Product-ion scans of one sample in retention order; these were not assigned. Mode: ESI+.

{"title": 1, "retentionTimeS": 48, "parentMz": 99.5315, "mzs": [79.0189, 80.9915, 84.9618, 88.0233, 88.1140, 90.9341, 97.0284], "intensities": [251, 151, 187, 590, 35, 113, 999]}

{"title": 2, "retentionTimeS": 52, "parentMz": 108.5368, "mzs": [87.0036, 88.0259, 91.0266, 96.0132, 97.0306, 98.0144], "intensities": [533, 595, 264, 999, 723, 839]}

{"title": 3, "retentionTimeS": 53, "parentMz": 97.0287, "mzs": [79.0006, 80.4549], "intensities": [999, 211]}

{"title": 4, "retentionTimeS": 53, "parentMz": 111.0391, "mzs": [74.9724, 79.0165, 88.0220, 100.0329, 102.0367, 102.1370, 108.0199], "intensities": [260, 309, 932, 999, 397, 64, 448]}

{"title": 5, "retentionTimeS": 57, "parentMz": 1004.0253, "mzs": [84.9103, 622.9660, 678.0058, 733.9785, 751.9314, 778.0508, 789.9838, 790.0568, 797.6522, 825.3436, 871.9985, 922.0005, 943.9926, 944.9946], "intensities": [49, 52, 58, 63, 51, 61, 43, 36, 51, 65, 43, 50, 999, 192]}

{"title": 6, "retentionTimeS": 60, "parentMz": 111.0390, "mzs": [74.9760, 79.0015, 79.0195, 79.0417, 79.0620, 88.0226, 96.0051, 97.0304, 99.0144, 99.9141, 99.9339, 99.9888, 100.0610], "intensities": [611, 555, 166, 491, 246, 999, 809, 840, 642, 396, 650, 182, 404]}

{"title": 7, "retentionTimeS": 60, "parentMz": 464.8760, "mzs": [301.8961, 314.8547, 356.8112, 368.8877, 374.8201, 392.8306, 410.8394, 415.8270, 427.8275, 428.8496, 446.8634, 448.0288, 448.8575, 464.8701], "intensities": [392, 935, 754, 935, 510, 399, 771, 399, 402, 952, 999, 389, 523, 992]}

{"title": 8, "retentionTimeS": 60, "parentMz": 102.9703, "mzs": [79.0183, 82.0195, 84.9595, 87.0402, 88.0232, 97.0278, 102.9705], "intensities": [107, 84, 999, 72, 218, 148, 292]}

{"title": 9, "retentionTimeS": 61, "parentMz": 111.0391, "mzs": [86.0277, 92.9492, 97.0249], "intensities": [999, 462, 121]}

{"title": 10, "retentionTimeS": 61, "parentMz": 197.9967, "mzs": [138.9653, 139.9610, 160.9671, 172.9566, 174.9794, 184.9585, 188.9747, 192.9864, 195.0698], "intensities": [247, 70, 234, 208, 999, 295, 243, 557, 269]}

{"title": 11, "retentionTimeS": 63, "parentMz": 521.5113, "mzs": [124.0318, 247.9372, 321.9354, 352.8240, 397.7427, 408.1783, 440.1616, 453.9455, 484.8268, 490.3139, 498.4857, 505.3217, 507.4948, 517.0124], "intensities": [238, 260, 374, 290, 392, 278, 275, 420, 362, 317, 426, 308, 999, 266]}

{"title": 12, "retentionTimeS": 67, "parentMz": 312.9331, "mzs": [118.0835, 210.9329, 221.9249, 233.9129, 241.8761, 248.9432, 258.8974, 266.9503, 275.8949, 276.9106, 276.9980, 294.9186, 296.9148, 312.9306], "intensities": [151, 148, 137, 146, 139, 145, 429, 137, 220, 320, 120, 766, 140, 999]}

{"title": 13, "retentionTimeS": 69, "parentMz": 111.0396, "mzs": [79.0185, 87.0056, 88.0228, 97.0299, 98.0261, 99.0131, 100.0337, 100.8615, 100.8851], "intensities": [983, 193, 999, 437, 282, 382, 482, 75, 55]}

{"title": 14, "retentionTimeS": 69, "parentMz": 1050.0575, "mzs": [129.0533, 130.0470, 457.8606, 491.2339, 618.2405, 644.4456, 815.0305, 827.3608, 859.9671, 872.0363, 886.6478, 909.1176, 1005.9835, 1006.9642], "intensities": [999, 94, 66, 70, 54, 57, 68, 56, 56, 83, 54, 73, 106, 112]}

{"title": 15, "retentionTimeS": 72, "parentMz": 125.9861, "mzs": [84.9599, 89.9601, 97.0082, 99.0015, 102.9743, 106.9643, 107.0056, 107.9503, 117.0123, 118.0196, 118.1158, 125.9850], "intensities": [176, 326, 999, 198, 282, 267, 215, 96, 252, 282, 171, 339]}

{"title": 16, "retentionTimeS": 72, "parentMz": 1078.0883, "mzs": [154.0808, 157.0494, 157.0833, 157.1194, 158.0868, 675.7780, 788.5886, 872.0338, 903.6385, 922.0179, 923.0461, 937.2512, 948.1232, 979.5247], "intensities": [32, 123, 999, 34, 112, 24, 41, 35, 31, 37, 45, 28, 28, 43]}

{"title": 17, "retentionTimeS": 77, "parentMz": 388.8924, "mzs": [234.8586, 256.8867, 292.9107, 318.8711, 334.8604, 352.8705, 355.8793, 360.4107, 368.8834, 370.8782, 372.9007, 387.2437, 387.2768, 388.8925], "intensities": [523, 635, 518, 574, 705, 943, 514, 527, 532, 761, 696, 602, 593, 999]}

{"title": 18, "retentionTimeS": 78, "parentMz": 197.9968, "mzs": [87.8900, 109.0269, 148.0300, 157.9415, 169.0133, 174.9758, 174.9912, 176.9869, 185.0440, 188.9767, 194.9065, 194.9907, 197.9992], "intensities": [46, 207, 169, 248, 184, 263, 222, 266, 202, 151, 245, 164, 999]}

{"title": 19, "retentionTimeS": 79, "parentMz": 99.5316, "mzs": [79.0155, 80.9910, 88.0623, 91.0259, 97.0310, 97.0715], "intensities": [989, 787, 250, 999, 903, 192]}

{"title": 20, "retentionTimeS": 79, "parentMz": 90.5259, "mzs": [79.0147, 88.0238], "intensities": [316, 999]}

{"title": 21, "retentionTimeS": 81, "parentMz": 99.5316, "mzs": [79.0175, 82.0704, 87.0045, 88.0249, 97.0304], "intensities": [396, 152, 346, 464, 999]}

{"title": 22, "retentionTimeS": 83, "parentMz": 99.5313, "mzs": [88.0228, 97.0287], "intensities": [594, 999]}

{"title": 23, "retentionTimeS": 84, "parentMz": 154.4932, "mzs": [96.9929, 99.0043, 106.9622, 142.9837, 151.0390], "intensities": [228, 894, 999, 133, 875]}

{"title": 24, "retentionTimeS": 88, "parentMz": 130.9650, "mzs": [118.9366], "intensities": [999]}

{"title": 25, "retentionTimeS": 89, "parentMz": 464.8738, "mzs": [203.9174, 314.8520, 334.8612, 350.8784, 352.8699, 368.8842, 370.8804, 374.8248, 392.8286, 393.8334, 394.8379, 428.8644, 446.8630, 464.8707], "intensities": [170, 469, 190, 309, 231, 447, 191, 180, 195, 311, 140, 266, 493, 999]}

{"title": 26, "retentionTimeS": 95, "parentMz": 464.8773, "mzs": [314.8586, 332.8665, 343.8549, 368.8740, 374.8200, 376.8130, 386.8515, 392.8264, 410.8485, 428.8503, 429.8509, 430.8538, 446.8611, 464.8734], "intensities": [346, 336, 199, 223, 278, 320, 228, 296, 419, 373, 358, 200, 999, 949]}

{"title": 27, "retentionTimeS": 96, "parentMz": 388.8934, "mzs": [260.9129, 294.8318, 334.8604, 336.8713, 339.8867, 350.8731, 352.8683, 359.2581, 365.8647, 368.8810, 369.8879, 370.8712, 372.8942, 375.8759], "intensities": [568, 606, 938, 781, 497, 549, 848, 687, 502, 905, 611, 999, 748, 587]}

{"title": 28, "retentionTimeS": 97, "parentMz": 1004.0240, "mzs": [84.9103, 332.9883, 545.9415, 639.9602, 685.2130, 903.0211, 922.0327, 926.0741, 943.8310, 943.9069, 943.9922, 945.0176, 945.9630, 1001.9297], "intensities": [38, 39, 32, 27, 47, 52, 42, 27, 36, 32, 999, 198, 54, 26]}

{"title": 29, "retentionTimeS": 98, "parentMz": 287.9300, "mzs": [194.0526, 199.0325, 210.8772, 215.0056, 215.9046, 216.1986, 229.0172, 229.0336, 239.9348, 248.8930, 259.8888, 265.9142, 268.9258, 278.9256], "intensities": [999, 550, 753, 840, 666, 521, 659, 579, 688, 521, 695, 630, 594, 579]}

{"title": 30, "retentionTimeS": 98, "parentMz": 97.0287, "mzs": [78.9967], "intensities": [999]}

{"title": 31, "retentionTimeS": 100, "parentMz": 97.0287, "mzs": [78.9962], "intensities": [999]}

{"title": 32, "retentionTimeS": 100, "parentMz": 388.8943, "mzs": [238.8708, 251.9162, 292.9030, 294.8637, 311.8757, 314.8539, 316.8513, 318.8746, 324.9728, 350.8768, 370.8683, 372.8926, 386.8948, 388.8900], "intensities": [256, 277, 280, 324, 264, 502, 314, 298, 345, 748, 374, 324, 293, 999]}

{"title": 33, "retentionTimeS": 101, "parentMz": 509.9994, "mzs": [320.9202, 371.2993, 374.8033, 395.4774, 396.4863, 415.5058, 460.1323, 460.3335, 470.8082, 480.4840, 493.8449, 494.8062, 507.4989, 508.4943], "intensities": [384, 388, 456, 368, 360, 400, 412, 364, 431, 915, 356, 519, 999, 372]}

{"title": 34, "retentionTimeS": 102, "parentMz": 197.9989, "mzs": [156.9728, 174.9859, 175.9544, 176.9739, 177.9822, 186.9565, 192.9851, 193.9712, 197.9995], "intensities": [661, 680, 442, 81, 277, 392, 580, 380, 999]}

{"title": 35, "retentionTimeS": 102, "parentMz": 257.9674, "mzs": [89.0636, 133.0892, 162.0099, 181.9084, 194.9101, 223.9366, 234.9457, 236.8651, 238.9428, 239.1499, 240.1532, 248.9360, 253.9549, 254.8623], "intensities": [300, 233, 199, 362, 210, 326, 502, 185, 194, 999, 864, 196, 188, 320]}

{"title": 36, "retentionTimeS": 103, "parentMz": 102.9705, "mzs": [80.0479, 84.9592, 88.0247, 97.0286, 102.9707], "intensities": [45, 999, 301, 348, 348]}

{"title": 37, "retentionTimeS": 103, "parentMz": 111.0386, "mzs": [79.0188, 87.0051, 88.0208, 96.0072, 97.0286, 99.0158, 101.1213, 108.8654], "intensities": [999, 261, 795, 78, 363, 807, 90, 72]}

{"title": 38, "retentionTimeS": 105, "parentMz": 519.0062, "mzs": [356.8183, 401.8477, 405.7774, 442.9860, 451.4784, 456.9000, 457.8175, 481.5771, 484.8203, 484.9864, 498.4836, 507.5021, 508.0107, 516.5084], "intensities": [291, 254, 391, 378, 296, 280, 220, 189, 225, 189, 805, 999, 225, 189]}

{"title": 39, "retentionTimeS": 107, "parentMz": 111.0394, "mzs": [88.0247, 91.0261, 92.9871, 97.0258, 99.0061], "intensities": [567, 567, 323, 999, 239]}

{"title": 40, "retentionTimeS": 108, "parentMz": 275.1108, "mzs": [183.8977, 206.9080, 207.0533, 216.9639, 230.9259, 234.9512, 236.9519, 238.1021, 243.7706, 250.9397, 252.9593, 257.1578, 257.9548, 275.1086], "intensities": [45, 41, 55, 36, 71, 98, 55, 50, 42, 73, 115, 38, 38, 999]}

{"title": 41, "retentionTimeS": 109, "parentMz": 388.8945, "mzs": [292.8862, 310.9224, 314.8538, 334.8802, 341.2418, 352.8640, 354.8747, 360.8747, 368.8839, 370.8821, 372.8677, 372.9025, 386.8820, 388.9002], "intensities": [335, 399, 374, 391, 327, 340, 553, 346, 776, 999, 290, 290, 335, 876]}

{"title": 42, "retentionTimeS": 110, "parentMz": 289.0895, "mzs": [90.9759, 129.0499, 224.8760, 230.9333, 232.0867, 246.9135, 261.9286, 265.9866, 269.9197, 270.0518, 271.9051, 283.9204, 285.9149, 289.0906], "intensities": [45, 42, 42, 53, 56, 56, 66, 56, 97, 36, 54, 69, 50, 999]}

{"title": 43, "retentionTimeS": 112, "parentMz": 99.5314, "mzs": [78.9989, 79.0166, 80.9921, 88.0243, 96.9257, 97.0083, 97.0279], "intensities": [157, 202, 200, 999, 196, 165, 145]}

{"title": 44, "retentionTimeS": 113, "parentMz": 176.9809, "mzs": [106.9644, 116.9774, 119.1113, 125.0041, 134.9454, 141.9633, 152.9549, 158.0108, 158.9720, 163.0226, 174.9836, 176.9822], "intensities": [152, 97, 43, 178, 30, 112, 108, 96, 250, 102, 285, 999]}

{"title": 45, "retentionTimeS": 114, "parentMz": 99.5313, "mzs": [77.9991, 79.0165, 80.9837, 88.0237, 93.0581, 97.0254], "intensities": [107, 341, 79, 999, 27, 182]}

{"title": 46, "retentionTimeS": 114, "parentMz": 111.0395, "mzs": [79.0165, 79.9586, 87.0006, 88.0219, 91.0274, 93.0893, 97.0313, 100.0118, 100.0330, 101.0697], "intensities": [391, 65, 24, 383, 999, 67, 426, 188, 880, 65]}

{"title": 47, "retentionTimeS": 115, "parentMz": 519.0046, "mzs": [163.0875, 273.8715, 368.9784, 392.3763, 395.4778, 445.7672, 447.8554, 476.8539, 480.5097, 498.4888, 499.3604, 507.5079, 510.8053, 516.4995], "intensities": [341, 338, 331, 396, 613, 382, 310, 396, 500, 999, 313, 775, 313, 531]}

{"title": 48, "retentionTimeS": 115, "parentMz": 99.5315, "mzs": [79.0185, 88.0222, 91.0251, 92.9735, 97.0287], "intensities": [431, 999, 360, 83, 830]}

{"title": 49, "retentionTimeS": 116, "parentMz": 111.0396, "mzs": [79.0161, 87.0038, 97.0305, 109.0339], "intensities": [999, 630, 975, 566]}

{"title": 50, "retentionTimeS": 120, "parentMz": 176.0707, "mzs": [91.0369, 118.0515, 125.0112, 130.0438, 144.0587, 145.0508, 152.9976, 154.0560, 156.9658, 158.0046, 158.9691, 159.9664, 169.9467, 176.0699], "intensities": [45, 43, 52, 40, 38, 43, 28, 116, 40, 145, 96, 47, 32, 999]}

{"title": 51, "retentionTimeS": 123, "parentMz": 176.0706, "mzs": [96.9937, 124.9996, 132.0474, 134.9415, 138.9695, 141.0501, 142.9610, 142.9845, 156.9724, 158.9632, 159.9699, 168.9604, 176.0702], "intensities": [109, 127, 321, 183, 115, 148, 140, 195, 285, 188, 176, 25, 999]}

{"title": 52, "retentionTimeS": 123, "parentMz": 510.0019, "mzs": [254.9980, 345.7897, 348.9825, 386.4748, 451.4858, 454.8071, 471.1528, 478.8985, 481.4859, 494.8389, 498.4954, 500.5163, 507.4988, 507.9992], "intensities": [115, 122, 121, 128, 310, 161, 186, 127, 109, 116, 613, 131, 999, 234]}

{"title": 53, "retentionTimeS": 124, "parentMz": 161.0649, "mzs": [84.9587, 108.9609, 117.0341, 125.9835, 126.0429, 135.0474, 138.9926, 139.0524, 140.0514, 143.9961, 148.0562, 149.9854, 151.0682, 161.0643], "intensities": [37, 19, 39, 78, 40, 23, 45, 136, 34, 90, 87, 18, 18, 999]}

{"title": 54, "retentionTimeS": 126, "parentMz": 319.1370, "mzs": [187.9125, 194.9056, 232.9354, 247.0469, 261.1292, 261.8682, 265.0685, 275.2362, 281.9256, 290.8951, 296.9450, 299.9021, 308.9046, 319.1372], "intensities": [32, 32, 37, 48, 106, 31, 37, 39, 31, 35, 37, 37, 41, 999]}

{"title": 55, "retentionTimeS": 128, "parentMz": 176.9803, "mzs": [95.0870, 97.9672, 125.0004, 134.9969, 139.9638, 140.9557, 157.9620, 158.0052, 158.9683, 159.1284, 160.1022, 176.9815], "intensities": [232, 166, 136, 216, 66, 119, 249, 193, 136, 119, 185, 999]}

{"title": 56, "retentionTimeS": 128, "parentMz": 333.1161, "mzs": [84.0813, 212.9256, 233.0654, 275.1114, 276.1126, 276.9061, 287.1049, 294.9180, 303.8960, 312.9267, 320.9260, 328.3951, 331.2110, 333.1166], "intensities": [21, 20, 20, 127, 18, 29, 19, 40, 19, 25, 22, 19, 48, 999]}

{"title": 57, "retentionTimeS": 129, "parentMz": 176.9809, "mzs": [81.0332, 97.9650, 101.0574, 106.9918, 130.9595, 137.0773, 137.9734, 139.9615, 140.9611, 157.9658, 158.9668, 159.9123, 176.9801], "intensities": [16, 60, 72, 55, 74, 66, 55, 57, 77, 110, 100, 41, 999]}

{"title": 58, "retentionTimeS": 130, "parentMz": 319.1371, "mzs": [124.1220, 185.8991, 203.9139, 222.9361, 224.8978, 231.8955, 234.8945, 242.9246, 253.8704, 254.8786, 278.9214, 291.9106, 317.2136, 319.1355], "intensities": [71, 77, 71, 78, 84, 125, 71, 84, 72, 90, 104, 88, 70, 999]}

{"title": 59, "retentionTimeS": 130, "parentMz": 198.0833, "mzs": [84.9590, 95.0807, 150.0971, 154.0563, 156.9609, 160.9612, 164.9535, 174.9764, 175.9830, 176.0683, 178.9921, 192.9874, 194.9892, 198.0817], "intensities": [85, 90, 117, 116, 78, 65, 97, 280, 108, 739, 87, 129, 125, 999]}

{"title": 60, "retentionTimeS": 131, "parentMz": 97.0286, "mzs": [78.9977], "intensities": [999]}

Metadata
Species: Homo sapiens
Acquired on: maXis
Study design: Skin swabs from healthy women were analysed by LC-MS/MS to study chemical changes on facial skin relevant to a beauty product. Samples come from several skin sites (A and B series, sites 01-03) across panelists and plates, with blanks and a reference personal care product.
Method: C18 reverse phase, ESI positive, maXis
Material: facial skin swab
Clinical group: healthy
Extract: ethanol-water 1:1
Data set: Shiseido skin samples
